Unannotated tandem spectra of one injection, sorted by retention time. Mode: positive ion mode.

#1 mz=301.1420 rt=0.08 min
- 75.045:5
- 84.961:7
- 98.109:8
- 131.975:8
- 149.941:11
- 159.970:10
- 196.933:9
- 206.888:11
- 211.753:5
- 215.902:9
- 219.950:42
- 224.899:31
- 235.872:7
- 241.885:5
- 245.079:7
- 248.880:6
- 253.882:23
- 254.887:5
- 260.811:5
- 271.087:8
- 272.945:28
- 276.899:96
- 278.822:28
- 278.897:10
- 282.052:8
- 290.915:11
- 297.850:5
- 301.142:100

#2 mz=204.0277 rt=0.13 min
- 57.071:13
- 60.045:4
- 149.024:100
- 181.012:67
- 182.012:5
- 182.991:10
- 195.027:5
- 204.028:4

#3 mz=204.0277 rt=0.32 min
- 57.071:15
- 60.045:5
- 149.024:100
- 181.012:76
- 181.951:4
- 182.012:5
- 182.991:12
- 195.027:7
- 204.027:7

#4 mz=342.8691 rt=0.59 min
- 80.949:100
- 90.978:47
- 148.936:4
- 158.965:8
- 164.931:18
- 246.869:4
- 283.071:24
- 284.074:8

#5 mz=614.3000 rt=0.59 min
- 80.949:94
- 82.946:13
- 90.978:12
- 96.923:4
- 138.907:23
- 140.904:4
- 158.965:9
- 176.093:16
- 196.866:61
- 198.863:30
- 206.894:23
- 208.892:4
- 216.923:31
- 221.126:14
- 226.952:14
- 244.871:21
- 246.121:26
- 254.825:63
- 256.821:48
- 263.147:100
- 283.071:14
- 302.830:24
- 304.827:19
- 320.135:4
- 390.165:7
- 407.189:11
- 582.275:68
- 583.278:10

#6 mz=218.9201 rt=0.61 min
- 80.949:9
- 82.946:100
- 90.977:38
- 159.051:8
- 177.062:5

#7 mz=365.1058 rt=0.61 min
- 164.931:4
- 186.913:3
- 203.054:1
- 204.923:2
- 244.871:3
- 246.868:4
- 288.861:23
- 305.085:2
- 306.871:4
- 328.854:2
- 347.096:3
- 365.107:100

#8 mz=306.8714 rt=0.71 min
- 76.022:9
- 80.949:14
- 162.023:11
- 164.931:47
- 179.049:6
- 186.913:43
- 204.923:46
- 246.868:7
- 288.861:100
- 306.872:6

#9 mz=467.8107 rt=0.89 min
- 71.087:6
- 84.056:20
- 85.102:4
- 251.070:6
- 252.073:6
- 272.863:19
- 289.866:58
- 290.873:17
- 307.876:33
- 351.823:12
- 369.833:100
- 383.850:6
- 388.051:14
- 388.839:14
- 392.849:5
- 406.859:4

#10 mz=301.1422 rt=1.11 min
- 98.106:4
- 219.948:4
- 263.147:8
- 276.900:100
- 278.821:4
- 278.903:13
- 290.916:5
- 301.142:64

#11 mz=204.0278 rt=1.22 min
- 57.071:14
- 60.045:5
- 149.024:100
- 176.974:6
- 179.992:7
- 181.012:50
- 182.991:7
- 195.028:5
- 198.003:7

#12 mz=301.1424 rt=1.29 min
- 219.949:10
- 224.900:5
- 245.080:4
- 254.039:4
- 274.934:4
- 276.900:100
- 278.821:4
- 278.900:14
- 282.053:5
- 290.916:5
- 301.142:62

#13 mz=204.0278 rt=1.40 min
- 57.071:14
- 60.045:5
- 149.024:100
- 176.974:5
- 179.992:6
- 181.011:46
- 182.991:6
- 195.027:4
- 198.003:6

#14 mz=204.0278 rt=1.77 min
- 57.071:14
- 60.045:6
- 149.024:100
- 176.974:4
- 179.992:4
- 181.012:57
- 182.991:8
- 195.027:4
- 204.027:5

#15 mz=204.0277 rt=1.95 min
- 57.071:14
- 60.045:5
- 86.097:5
- 149.024:100
- 181.011:54
- 182.012:4
- 182.991:8
- 195.027:4
- 204.028:5

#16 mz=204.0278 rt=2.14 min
- 57.071:15
- 60.045:5
- 149.024:100
- 179.992:4
- 181.012:60
- 181.952:4
- 182.013:4
- 182.991:9
- 195.028:4
- 204.028:5

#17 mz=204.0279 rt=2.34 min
- 57.071:7
- 149.024:48
- 181.012:100
- 182.012:7
- 182.991:14
- 195.027:8
- 198.003:4
- 204.028:10

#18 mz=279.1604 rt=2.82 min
- 57.071:13
- 86.097:12
- 149.024:100
- 150.027:7

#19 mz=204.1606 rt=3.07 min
- 57.071:13
- 143.107:32
- 149.024:100
- 179.991:8
- 181.011:33
- 182.991:5
- 198.002:7

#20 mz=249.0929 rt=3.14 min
- 119.086:4
- 135.117:5
- 147.081:7
- 188.144:41
- 189.128:4
- 189.148:6
- 191.071:15
- 202.123:4
- 206.155:4
- 208.956:4
- 224.928:18
- 226.922:8
- 227.036:100
- 229.015:22
- 230.192:6
- 232.206:5
- 241.050:7
- 244.933:10

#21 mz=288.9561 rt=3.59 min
- 63.001:35
- 64.004:5
- 64.998:65
- 98.985:100
- 125.000:93
- 126.004:6
- 160.977:49
- 161.981:5
- 162.974:80
- 163.978:4
- 188.990:5
- 224.967:40
- 225.970:6
- 226.964:19
- 288.956:8

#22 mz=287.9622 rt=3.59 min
- 63.001:60
- 64.998:46
- 98.985:100
- 125.001:92
- 160.977:80
- 162.974:56
- 186.993:5
- 222.970:17
- 224.967:43
- 226.964:5

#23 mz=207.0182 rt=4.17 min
- 115.965:84
- 129.980:8
- 133.975:100
- 147.991:5
- 150.027:6
- 156.991:58
- 165.992:6
- 184.002:26
- 189.165:7
- 207.018:11

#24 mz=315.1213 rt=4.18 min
- 58.066:5
- 255.233:100
- 259.059:5
- 297.299:8
- 315.122:95

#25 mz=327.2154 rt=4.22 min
- 296.296:100
- 297.299:17
- 310.311:16

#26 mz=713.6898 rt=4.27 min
- 296.296:100
- 297.299:11
- 357.349:13

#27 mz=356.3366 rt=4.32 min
- 58.066:13
- 296.296:100

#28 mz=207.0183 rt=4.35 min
- 95.086:5
- 115.965:88
- 129.980:8
- 133.975:100
- 147.991:5
- 150.027:4
- 156.991:59
- 165.992:6
- 184.002:25
- 189.165:4
- 207.018:10

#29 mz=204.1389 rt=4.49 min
- 57.071:2
- 112.967:1
- 113.964:5
- 121.102:1
- 130.978:1
- 131.975:5
- 135.117:1
- 149.024:16
- 154.991:3
- 161.096:1
- 204.139:100

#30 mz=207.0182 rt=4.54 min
- 95.086:4
- 115.965:90
- 129.980:8
- 133.975:100
- 147.991:5
- 156.991:58
- 165.991:6
- 184.002:26
- 207.018:10

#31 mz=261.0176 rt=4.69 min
- 91.055:4
- 129.019:18
- 130.022:12
- 196.975:50
- 214.986:100
- 215.988:7
- 219.991:75
- 220.994:7
- 238.002:78
- 239.005:7
- 261.018:22

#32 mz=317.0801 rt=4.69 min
- 131.001:13
- 149.012:4
- 196.975:28
- 214.986:45
- 219.991:100
- 220.994:9
- 235.027:6
- 238.001:89
- 239.005:7
- 253.038:27
- 261.018:19
- 271.048:43
- 272.051:6
- 276.054:54
- 277.057:7
- 294.064:33
- 295.067:4
- 317.081:7

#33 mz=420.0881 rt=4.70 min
- 105.034:11
- 149.024:8
- 235.978:45
- 236.984:11
- 253.989:71
- 254.990:9
- 258.994:10
- 265.963:6
- 266.960:6
- 277.005:10
- 281.983:8
- 292.041:100
- 293.043:22
- 307.963:9
- 310.051:50
- 311.054:10
- 315.057:23
- 316.059:5
- 333.068:8

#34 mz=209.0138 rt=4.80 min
- 115.965:13
- 117.960:85
- 131.976:9
- 133.975:14
- 134.973:7
- 135.971:100
- 136.971:5
- 149.986:5
- 156.991:9
- 157.988:5
- 158.987:62
- 159.989:4
- 167.987:5
- 185.998:23
- 209.014:10

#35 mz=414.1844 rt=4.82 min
- 119.086:73
- 327.079:100
- 328.082:14
- 369.126:22

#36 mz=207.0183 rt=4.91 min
- 115.965:100
- 129.980:7
- 133.975:100
- 147.991:4
- 149.024:5
- 150.027:9
- 156.991:49
- 165.992:6
- 184.002:27
- 207.018:9

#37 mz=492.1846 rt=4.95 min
- 205.053:14
- 218.061:10
- 219.068:11
- 232.077:17
- 246.092:22
- 247.100:27
- 260.108:10
- 288.138:11
- 316.798:19
- 334.808:53
- 348.184:28
- 357.824:28
- 361.796:12
- 371.200:11
- 379.807:26
- 402.822:15
- 410.131:9
- 422.805:23
- 423.136:35
- 424.803:24
- 428.141:74
- 429.143:13
- 446.153:100
- 447.153:17
- 447.819:13
- 451.158:64
- 452.158:13
- 492.185:12

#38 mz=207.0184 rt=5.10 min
- 115.965:100
- 129.980:6
- 133.975:95
- 150.027:6
- 156.991:45
- 165.991:7
- 184.002:26
- 207.018:8

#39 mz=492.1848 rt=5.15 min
- 218.061:25
- 219.069:16
- 232.076:50
- 233.083:23
- 246.093:31
- 247.099:23
- 269.136:25
- 288.139:22
- 311.025:19
- 316.797:33
- 323.816:18
- 334.808:89
- 354.814:20
- 357.824:49
- 367.089:19
- 379.806:46
- 382.808:17
- 395.817:16
- 402.822:20
- 406.793:20
- 422.805:62
- 423.135:78
- 423.805:16
- 424.804:53
- 428.142:75
- 446.152:100
- 447.820:28
- 451.157:60

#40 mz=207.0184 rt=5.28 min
- 115.965:100
- 129.980:5
- 133.975:92
- 150.027:6
- 156.991:39
- 165.992:6
- 184.002:25
- 207.018:7

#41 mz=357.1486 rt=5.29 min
- 133.975:5
- 296.296:100
- 297.299:15
- 357.148:11

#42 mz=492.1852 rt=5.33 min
- 80.949:15
- 218.060:17
- 232.078:20
- 233.084:21
- 246.093:39
- 247.100:32
- 288.138:15
- 316.798:29
- 334.808:81
- 348.184:20
- 352.820:14
- 354.815:21
- 357.824:47
- 361.795:16
- 367.088:16
- 379.806:40
- 382.811:18
- 402.822:25
- 406.792:14
- 422.806:56
- 423.136:57
- 423.806:20
- 424.804:40
- 428.142:75
- 446.153:100
- 447.156:20
- 447.818:21
- 451.158:67

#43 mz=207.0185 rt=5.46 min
- 115.965:100
- 129.980:5
- 133.975:91
- 150.027:4
- 156.991:41
- 165.992:6
- 184.002:26
- 207.018:7

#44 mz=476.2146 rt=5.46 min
- 57.071:5
- 80.949:8
- 82.946:5
- 251.047:5
- 265.160:56
- 266.163:12
- 286.030:10
- 300.046:7
- 307.111:7
- 321.222:100
- 322.226:18
- 338.098:5
- 342.092:12
- 354.108:6
- 356.108:37
- 357.111:6
- 363.174:6
- 370.086:11
- 376.151:6
- 379.125:17
- 394.162:8
- 397.146:9
- 411.122:4
- 412.172:38
- 413.175:11
- 426.149:16
- 435.187:12
- 436.191:5

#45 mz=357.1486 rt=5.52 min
- 91.058:11
- 114.074:6
- 115.965:5
- 133.975:5
- 296.296:100
- 297.299:15
- 357.148:8

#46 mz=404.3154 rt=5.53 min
- 109.102:5
- 129.019:8
- 149.023:4
- 185.082:6
- 255.233:6
- 285.817:6
- 318.794:8
- 328.015:19
- 336.803:25
- 354.815:4
- 358.309:100
- 359.314:19
- 359.818:14
- 404.320:19

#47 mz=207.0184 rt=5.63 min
- 115.965:100
- 129.980:5
- 133.975:83
- 156.991:33
- 165.992:5
- 184.002:23
- 207.018:5

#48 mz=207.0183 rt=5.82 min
- 115.965:100
- 129.980:5
- 133.975:85
- 156.991:35
- 165.991:5
- 184.002:24
- 207.018:6

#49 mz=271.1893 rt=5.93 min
- 57.071:1
- 58.066:1
- 68.071:2
- 71.087:1
- 81.071:1
- 83.086:1
- 95.086:1
- 97.102:1
- 98.108:1
- 100.077:1
- 109.077:1
- 109.102:1
- 110.072:1
- 124.088:1
- 134.072:1
- 136.088:1
- 148.087:1
- 149.083:1
- 158.155:2
- 184.890:1
- 188.094:1
- 190.110:1
- 228.125:1
- 229.121:1
- 230.141:1
- 247.872:1
- 254.249:1
- 271.189:100

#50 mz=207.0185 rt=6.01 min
- 115.965:100
- 129.980:5
- 133.975:82
- 156.991:33
- 165.114:5
- 165.991:6
- 184.002:23
- 207.018:5

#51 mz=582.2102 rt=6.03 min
- 80.949:17
- 96.922:8
- 98.106:8
- 123.025:20
- 155.011:29
- 197.061:100
- 198.064:18
- 223.064:8
- 339.290:11
- 355.071:9
- 371.166:7
- 411.105:74
- 412.107:28
- 413.111:4

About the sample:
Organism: Mus musculus
Acquired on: Q Exactive Plus
Sample: material: cells; dose: 0; strain: Neuro-2a; treatment: untreated control
Dataset: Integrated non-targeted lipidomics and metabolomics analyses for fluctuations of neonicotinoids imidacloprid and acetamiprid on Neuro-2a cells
